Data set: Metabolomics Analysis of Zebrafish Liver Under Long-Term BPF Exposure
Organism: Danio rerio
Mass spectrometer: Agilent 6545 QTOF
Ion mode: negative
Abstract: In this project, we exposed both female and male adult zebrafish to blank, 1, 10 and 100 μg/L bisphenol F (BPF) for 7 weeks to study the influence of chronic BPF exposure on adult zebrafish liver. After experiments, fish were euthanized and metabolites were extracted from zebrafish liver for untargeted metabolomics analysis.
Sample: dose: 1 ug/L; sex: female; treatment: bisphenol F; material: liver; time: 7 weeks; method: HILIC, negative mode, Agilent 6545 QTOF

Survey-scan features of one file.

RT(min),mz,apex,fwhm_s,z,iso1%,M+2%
2.89,256.2,3.4e2,9,-,-,-
2.89,288.2,3.3e2,14,-,-,-
2.90,149.0,3.3e2,14,-,-,-
2.92,272.9,3.5e2,16,-,-,-
2.94,395.0,3.8e2,13,-,-,-
2.95,171.1,3.6e2,13,-,-,-
2.97,196.0,3.8e2,7,-,-,-
2.97,256.2,3.3e2,10,-,-,-
3.00,258.9,4.3e2,52,-,-,-
3.03,517.1,3.6e2,10,-,-,-
3.05,325.2,4.4e2,55,-,-,-
3.07,101.1,3.8e2,19,-,-,-
3.08,81.0,2.7e2,16,-,-,-
3.12,183.0,3.0e2,22,-,-,-
3.13,143.1,4.4e2,8,-,-,-
3.13,171.1,2.5e2,8,-,-,-
3.17,454.2,3.8e2,8,-,-,-
3.18,211.0,3.8e2,11,-,-,-
3.18,198.0,3.1e2,9,-,-,-
3.20,93.0,3.9e2,32,-,-,-
3.20,339.1,3.7e2,6,-,-,-
3.22,101.0,4.1e2,13,-,-,-
3.22,462.2,3.5e2,8,-,-,-
3.23,326.1,3.9e2,17,-,-,-
3.23,297.2,3.7e2,35,-,-,-
3.25,256.2,2.9e2,7,-,-,-
3.25,178.0,2.5e2,7,-,-,-
3.28,210.1,3.1e2,15,-,-,-
3.32,268.9,4.6e2,12,-,-,-
3.32,272.9,3.4e2,32,-,-,-
3.33,143.1,4.3e2,20,-,-,-
3.38,400.1,3.1e2,6,-,-,-
3.40,256.2,3.3e2,9,-,-,-
3.42,424.0,2.6e2,9,-,-,-
3.43,117.0,4.6e2,24,-,-,-
3.45,208.9,3.5e2,7,-,-,-
3.47,87.0,4.2e2,13,-,-,-
3.47,101.1,3.6e2,12,-,-,-
3.47,256.2,2.7e2,8,-,-,-
3.48,351.0,4.5e2,17,-,-,-
3.62,81.0,2.6e2,19,-,-,-
3.63,216.1,3.7e2,17,-,-,-
3.65,87.0,4.1e2,12,-,-,-
3.66,154.9,3.1e2,35,-,-,-
3.70,136.0,3.5e2,23,-,-,-
3.75,85.0,4.7e2,19,-,-,-
3.78,105.9,3.9e2,103,-,-,-
3.80,87.0,4.4e2,8,-,-,-
3.80,143.1,4.1e2,10,-,-,-
3.81,101.1,3.1e2,8,-,-,-
3.85,143.1,4.2e2,9,-,-,-
3.86,365.0,3.7e2,9,-,-,-
3.86,101.1,3.6e2,7,-,-,-
3.88,157.1,4.4e2,37,-,-,-
3.90,184.1,3.4e2,28,-,-,-
3.90,215.1,2.9e2,13,-,-,-
3.91,258.9,3.2e2,5,-,-,-
3.91,338.1,3.1e2,9,-,-,-
3.91,167.1,2.8e2,11,-,-,-
3.95,125.9,2.9e2,5,-,-,-
4.05,134.1,4.2e2,7,-,-,-
4.06,101.0,3.5e2,42,-,-,-
4.06,256.2,2.9e2,23,-,-,-
4.10,143.1,4.2e2,14,-,-,-
4.15,264.1,4.4e2,9,-,-,-
4.16,204.1,3.7e2,8,-,-,-
4.29,446.1,3.9e2,10,-,-,-
4.38,315.0,3.5e2,10,-,-,-
4.39,336.1,4.1e2,11,-,-,-
4.43,325.0,2.9e2,11,-,-,-
4.49,242.1,4.4e2,9,-,-,-
4.49,141.0,3.6e2,24,-,-,-
4.49,328.0,3.1e2,4,-,-,-
4.51,343.1,3.3e2,4,-,-,-
4.56,150.0,4.0e2,8,-,-,-
4.56,322.1,3.7e2,5,-,-,-
4.58,266.1,2.7e2,7,-,-,-
4.64,99.0,3.3e2,6,-,-,-
4.64,102.1,2.6e2,6,-,-,-
4.66,441.2,4.6e2,5,-,-,-
4.66,215.1,3.3e2,8,-,-,-
4.66,160.1,3.3e2,5,-,-,-
4.73,157.1,3.8e2,19,-,-,-
4.74,169.9,4.6e2,7,-,-,-
4.74,332.9,3.3e2,5,-,-,-
4.74,330.9,3.3e2,8,-,-,-
4.79,767.4,3.1e2,7,-,-,-
4.81,306.1,3.1e2,12,-,-,-
4.83,146.1,3.9e2,4,-,-,-
4.83,169.1,3.8e2,4,-,-,-
4.84,304.1,3.7e2,12,-,-,-
4.86,237.1,4.5e2,34,-,-,-
4.86,115.1,4.4e2,14,-,-,-
4.86,232.9,3.9e2,8,-,-,-
4.88,311.2,2.9e2,4,-,-,-
4.89,87.0,3.3e2,10,-,-,-
4.94,286.9,4.5e2,15,-,-,-
4.97,143.1,4.4e2,27,-,-,-
4.99,131.0,4.1e2,10,-,-,-
5.01,165.0,3.8e2,16,-,-,-
5.01,601.2,3.4e2,5,-,-,-
5.02,140.1,4.6e2,63,-,-,-
5.04,111.0,3.4e2,34,-,-,-
5.04,308.1,3.1e2,5,-,-,-
5.06,157.0,3.4e2,16,-,-,-
5.07,217.0,4.0e2,9,-,-,-
5.12,143.1,4.4e2,18,-,-,-
5.14,312.0,4.0e2,8,-,-,-
5.16,180.0,3.0e2,4,-,-,-
5.17,512.1,4.0e2,4,-,-,-
5.17,133.0,2.9e2,17,-,-,-
5.19,189.0,3.7e2,58,-,-,-
5.22,85.0,3.6e2,9,-,-,-
5.22,229.1,3.2e2,7,-,-,-
5.26,129.1,4.1e2,8,-,-,-
5.27,169.1,2.9e2,7,-,-,-
5.29,88.0,4.3e2,5,-,-,-
5.29,187.1,3.2e2,5,-,-,-
5.31,272.1,4.1e2,18,-,-,-
5.31,175.0,3.3e2,23,-,-,-
5.34,171.0,3.3e2,8,-,-,-
5.36,391.2,2.8e2,4,-,-,-
5.37,101.1,2.6e2,10,-,-,-
5.41,143.1,3.1e2,9,-,-,-
5.42,237.1,4.0e2,21,-,-,-
5.42,190.0,3.3e2,18,-,-,-
5.44,175.1,3.0e2,7,-,-,-
5.46,216.1,4.5e2,8,-,-,-
5.49,335.0,4.4e2,7,-,-,-
5.49,105.9,3.2e2,21,-,-,-
5.49,173.0,2.5e2,8,-,-,-
5.51,145.0,3.2e2,12,-,-,-
5.52,293.2,3.2e2,45,-,-,-
5.54,157.1,2.9e2,17,-,-,-
5.55,214.1,4.0e2,8,-,-,-
5.57,215.1,4.4e2,16,-,-,-
5.57,85.0,3.2e2,18,-,-,-
5.59,125.9,3.1e2,13,-,-,-
5.60,87.0,3.8e2,42,-,-,-
5.60,347.1,3.5e2,4,-,-,-
5.60,81.0,3.3e2,5,-,-,-
5.64,157.1,3.9e2,13,-,-,-
5.65,486.1,3.4e2,4,-,-,-
5.65,127.0,3.4e2,6,-,-,-
5.67,85.0,4.5e2,6,-,-,-
5.67,105.9,3.1e2,34,-,-,-
5.69,402.0,4.4e2,10,-,-,-
5.69,265.0,4.0e2,6,-,-,-
5.82,248.1,3.8e2,5,-,-,-
5.84,190.0,3.6e2,8,-,-,-
5.84,344.1,3.4e2,4,-,-,-
5.85,237.1,3.3e2,15,-,-,-
5.87,111.0,4.2e2,15,-,-,-
5.87,293.2,3.5e2,16,-,-,-
5.87,196.1,3.4e2,7,-,-,-
5.87,173.0,2.7e2,13,-,-,-
5.87,101.1,2.4e2,9,-,-,-
5.89,254.0,3.3e2,8,-,-,-
5.89,95.0,2.9e2,7,-,-,-
5.89,463.1,2.6e2,8,-,-,-
5.90,107.0,4.1e2,10,-,-,-
5.90,473.2,2.9e2,4,-,-,-
5.94,157.1,3.8e2,41,-,-,-
6.09,146.0,4.5e2,12,-,-,-
6.09,316.0,3.3e2,5,-,-,-
6.14,358.0,3.8e2,4,-,-,-
6.18,501.0,4.2e2,5,-,-,-
6.20,320.1,4.3e2,6,-,-,-
6.22,123.9,2.9e2,29,-,-,-
6.30,105.9,2.9e2,6,-,-,-
6.32,87.0,3.3e2,6,-,-,-
6.33,560.9,2.9e2,23,-,-,-
6.33,121.0,2.9e2,7,-,-,-
6.40,116.9,4.5e2,23,-,-,-
6.40,293.2,3.5e2,18,-,-,-
6.43,365.1,4.2e2,8,-,-,-
6.45,128.0,4.6e2,7,-,-,-
6.45,167.0,2.5e2,6,-,-,-
6.50,155.0,4.0e2,15,-,-,-
6.50,165.0,3.2e2,14,-,-,-
6.53,267.1,3.6e2,7,-,-,-
6.53,101.0,3.1e2,34,-,-,-
6.53,231.1,2.9e2,5,-,-,-
6.55,113.0,3.9e2,8,-,-,-
6.55,157.1,3.3e2,13,-,-,-
6.58,115.1,4.1e2,41,-,-,-
6.58,305.0,3.5e2,5,-,-,-
6.60,105.9,2.9e2,11,-,-,-
6.60,537.2,2.9e2,4,-,-,-
6.62,446.1,3.9e2,8,-,-,-
6.63,263.1,4.2e2,8,-,-,-
6.67,121.0,3.0e2,16,-,-,-
6.70,666.2,4.4e2,4,-,-,-
6.70,103.0,3.1e2,18,-,-,-
6.70,85.0,2.9e2,12,-,-,-
6.72,175.0,3.6e2,8,-,-,-
6.78,210.9,3.3e2,5,-,-,-
6.80,272.1,3.7e2,6,-,-,-
6.82,648.2,3.1e2,5,-,-,-
6.82,263.1,2.7e2,6,-,-,-
6.83,258.0,4.3e2,5,-,-,-
6.83,382.6,3.5e2,7,-,-,-
6.90,157.1,3.0e2,18,-,-,-
6.91,317.1,4.1e2,7,-,-,-
6.91,609.2,3.6e2,8,-,-,-
6.96,85.0,2.9e2,8,-,-,-
6.98,83.0,4.3e2,8,-,-,-
6.98,105.9,3.4e2,15,-,-,-
7.06,339.9,4.1e2,67,-,-,-
7.08,731.3,4.1e2,5,-,-,-
7.08,112.0,2.6e2,7,-,-,-
7.11,115.1,4.3e2,22,-,-,-
7.13,121.0,2.7e2,10,-,-,-
7.16,162.0,2.8e2,6,-,-,-
7.21,318.1,4.0e2,5,-,-,-
7.21,193.0,3.9e2,8,-,-,-
7.23,177.0,4.6e2,5,-,-,-
7.23,300.1,4.1e2,11,-,-,-
7.25,194.9,3.4e2,7,-,-,-
7.26,173.0,4.2e2,5,-,-,-
7.26,81.0,3.9e2,11,-,-,-
7.26,101.0,3.3e2,15,-,-,-
7.28,166.1,3.6e2,67,-,-,-
7.35,239.0,3.0e2,4,-,-,-
7.36,302.5,4.4e2,7,-,-,-
7.45,549.2,3.4e2,16,-,-,-
7.51,613.1,3.8e2,5,-,-,-
7.56,143.1,3.3e2,85,-,-,-
7.58,157.1,3.1e2,17,-,-,-
7.59,124.0,3.2e2,6,-,-,-
7.61,176.9,3.4e2,8,-,-,-
7.68,322.0,4.4e2,5,-,-,-
7.69,81.0,3.8e2,58,-,-,-
7.74,763.2,3.5e2,13,-,-,-
7.78,161.0,3.4e2,14,-,-,-
7.78,191.0,3.3e2,6,-,-,-
7.83,445.1,3.5e2,6,-,-,-
7.86,115.1,4.0e2,38,-,-,-
7.94,171.0,4.6e2,7,-,-,-
7.96,403.0,4.4e2,9,-,-,-
7.98,263.0,2.9e2,7,-,-,-
8.03,528.0,2.8e2,7,-,-,-
8.08,292.1,4.4e2,5,-,-,-
8.08,163.0,4.2e2,34,-,-,-
8.08,85.0,2.9e2,18,-,-,-
8.08,147.0,2.4e2,9,-,-,-
8.09,143.1,3.5e2,6,-,-,-
8.09,117.0,2.7e2,13,-,-,-
8.12,143.9,3.1e2,14,-,-,-
8.14,80.0,2.9e2,8,-,-,-
8.16,83.0,4.4e2,34,-,-,-
8.16,252.9,3.3e2,6,-,-,-
8.19,99.0,4.0e2,6,-,-,-
8.32,115.1,3.9e2,78,-,-,-
8.36,123.0,4.4e2,12,-,-,-
8.49,339.9,3.0e2,59,-,-,-
8.56,292.8,3.8e2,4,-,-,-
8.56,143.1,3.3e2,28,-,-,-
8.57,276.9,2.5e2,5,-,-,-
8.62,305.0,3.4e2,4,-,-,-
8.64,85.0,3.1e2,9,-,-,-
8.69,81.0,2.9e2,10,-,-,-
8.71,244.9,4.1e2,5,-,-,-
8.87,143.1,2.7e2,10,-,-,-
9.05,85.0,3.4e2,17,-,-,-
9.07,157.1,3.1e2,20,-,-,-
9.27,143.1,2.8e2,12,-,-,-
9.32,191.0,3.9e2,47,-,-,-
9.38,87.0,3.2e2,6,-,-,-
9.43,85.0,3.2e2,11,-,-,-
9.53,97.0,4.0e2,22,-,-,-
9.97,238.9,3.5e2,6,-,-,-
10.13,191.0,4.1e2,28,-,-,-
10.21,115.1,4.2e2,49,-,-,-
10.25,157.1,2.3e2,11,-,-,-
10.43,339.9,4.1e2,98,-,-,-
10.61,250.0,3.6e2,76,-,-,-
10.65,143.1,2.7e2,22,-,-,-
10.76,85.0,2.7e2,9,-,-,-
10.78,191.0,3.6e2,18,-,-,-
10.91,97.0,4.2e2,17,-,-,-
11.08,81.0,3.1e2,12,-,-,-
11.19,115.1,2.8e2,11,-,-,-
11.21,97.0,3.8e2,11,-,-,-
11.31,339.9,3.1e2,35,-,-,-
11.31,560.9,2.8e2,6,-,-,-
11.41,194.9,3.1e2,22,-,-,-
11.61,97.0,4.0e2,14,-,-,-
11.66,115.1,3.3e2,13,-,-,-
11.74,339.9,3.1e2,20,-,-,-
11.79,97.0,3.8e2,9,-,-,-
12.00,339.9,2.8e2,11,-,-,-
12.05,97.0,4.2e2,68,-,-,-
12.05,115.1,3.3e2,39,-,-,-
12.07,250.0,2.6e2,19,-,-,-
12.17,81.0,2.8e2,6,-,-,-
12.20,339.9,2.7e2,16,-,-,-
12.20,165.0,2.6e2,8,-,-,-
12.30,560.9,2.8e2,23,-,-,-
12.60,250.0,2.5e2,19,-,-,-
12.63,339.9,2.5e2,16,-,-,-
12.98,339.9,2.4e2,9,-,-,-
13.30,97.0,3.3e2,7,-,-,-
13.93,133.0,3.3e2,34,-,-,-
14.33,115.1,3.0e2,12,-,-,-
14.56,293.2,3.1e2,28,-,-,-
14.84,115.1,2.9e2,15,-,-,-
15.20,123.9,2.7e2,24,-,-,-
15.27,97.0,3.4e2,15,-,-,-
15.47,97.0,3.0e2,18,-,-,-
15.52,293.2,3.4e2,12,-,-,-
15.52,337.9,2.8e2,30,-,-,-
15.93,97.0,3.3e2,11,-,-,-
16.13,246.0,3.0e2,13,-,-,-
16.15,325.0,3.2e2,34,-,-,-
16.18,196.0,3.4e2,29,-,-,-
16.18,183.0,3.2e2,19,-,-,-
16.25,95.0,2.4e2,6,-,-,-
16.28,103.0,3.9e2,32,-,-,-
16.28,984.0,3.2e2,41,-,-,-
16.30,491.0,3.3e2,15,-,-,-
16.42,281.0,3.0e2,34,-,-,-
16.42,415.0,2.9e2,12,-,-,-
16.63,246.0,2.8e2,25,-,-,-
16.77,85.0,3.2e2,10,-,-,-
16.92,196.0,2.8e2,19,-,-,-
16.93,265.0,2.7e2,8,-,-,-
17.17,325.0,3.0e2,20,-,-,-
17.20,103.0,3.0e2,14,-,-,-
17.20,183.0,2.6e2,5,-,-,-
17.52,495.0,2.8e2,13,-,-,-
17.54,95.0,3.0e2,7,-,-,-
17.60,491.0,2.9e2,27,-,-,-
17.60,325.0,2.9e2,9,-,-,-
17.69,183.0,2.5e2,8,-,-,-
17.72,246.0,2.6e2,17,-,-,-
17.85,957.0,3.0e2,12,-,-,-
17.94,325.0,3.5e2,14,-,-,-
17.95,491.0,2.6e2,7,-,-,-
18.12,196.0,3.3e2,51,-,-,-
18.32,325.0,3.3e2,8,-,-,-
18.37,491.0,2.8e2,22,-,-,-
18.44,103.0,3.9e2,74,-,-,-
18.47,281.0,2.9e2,8,-,-,-
18.80,95.0,3.2e2,10,-,-,-
18.82,957.0,2.8e2,9,-,-,-
18.85,183.0,3.2e2,7,-,-,-
18.99,85.0,2.9e2,9,-,-,-
19.07,281.0,3.0e2,30,-,-,-
19.10,325.0,2.9e2,15,-,-,-
19.25,196.0,3.1e2,9,-,-,-
19.30,491.0,3.1e2,29,-,-,-
19.39,281.0,3.2e2,7,-,-,-
19.42,265.0,2.5e2,5,-,-,-
19.47,103.0,3.4e2,26,-,-,-
19.59,129.0,2.8e2,13,-,-,-
19.62,445.0,4.3e2,265,-,-,-
19.64,183.0,3.1e2,10,-,-,-
19.65,246.0,3.1e2,27,-,-,-
19.89,281.0,3.4e2,21,-,-,-
19.89,325.0,3.2e2,35,-,-,-
19.95,95.0,2.9e2,13,-,-,-
19.97,196.0,3.7e2,10,-,-,-
20.05,85.0,2.9e2,25,-,-,-
20.09,491.0,3.2e2,28,-,-,-
20.37,325.0,2.8e2,9,-,-,-
20.64,491.0,3.0e2,8,-,-,-
20.64,246.0,2.4e2,6,-,-,-
20.67,85.0,3.0e2,18,-,-,-
20.76,281.0,2.9e2,23,-,-,-
20.79,95.0,3.0e2,14,-,-,-
20.94,103.0,3.4e2,21,-,-,-
21.06,491.0,3.4e2,26,-,-,-
21.09,957.0,2.3e2,11,-,-,-
21.11,85.0,3.4e2,19,-,-,-
21.12,246.0,3.1e2,22,-,-,-
21.24,265.0,2.6e2,8,-,-,-
21.29,103.0,3.1e2,13,-,-,-
21.29,196.0,2.9e2,46,-,-,-
21.41,281.0,3.3e2,55,-,-,-
21.54,129.0,2.7e2,12,-,-,-
21.56,103.0,3.6e2,56,-,-,-
21.56,325.0,3.0e2,35,-,-,-
21.59,85.0,3.0e2,17,-,-,-
21.62,957.0,2.7e2,8,-,-,-
21.76,246.0,3.0e2,11,-,-,-
21.94,491.0,3.0e2,45,-,-,-
21.97,281.0,3.0e2,12,-,-,-
22.14,95.0,2.6e2,11,-,-,-
22.19,85.0,2.8e2,11,-,-,-
22.22,246.0,2.7e2,11,-,-,-
22.24,281.0,2.6e2,6,-,-,-
22.37,491.0,2.6e2,10,-,-,-
22.46,95.0,3.2e2,7,-,-,-
22.47,281.0,3.2e2,8,-,-,-
22.52,85.0,3.8e2,53,-,-,-
22.57,103.0,3.7e2,10,-,-,-
22.57,957.0,3.0e2,15,-,-,-
22.59,246.0,3.2e2,17,-,-,-
22.77,103.0,3.9e2,41,-,-,-
22.87,95.0,3.1e2,23,-,-,-
22.92,325.0,3.3e2,18,-,-,-
22.97,196.0,3.4e2,36,-,-,-
23.06,129.0,2.8e2,12,-,-,-
23.11,957.0,2.8e2,10,-,-,-
23.36,325.0,2.5e2,7,-,-,-
23.49,95.0,3.3e2,28,-,-,-
23.69,246.0,2.8e2,8,-,-,-
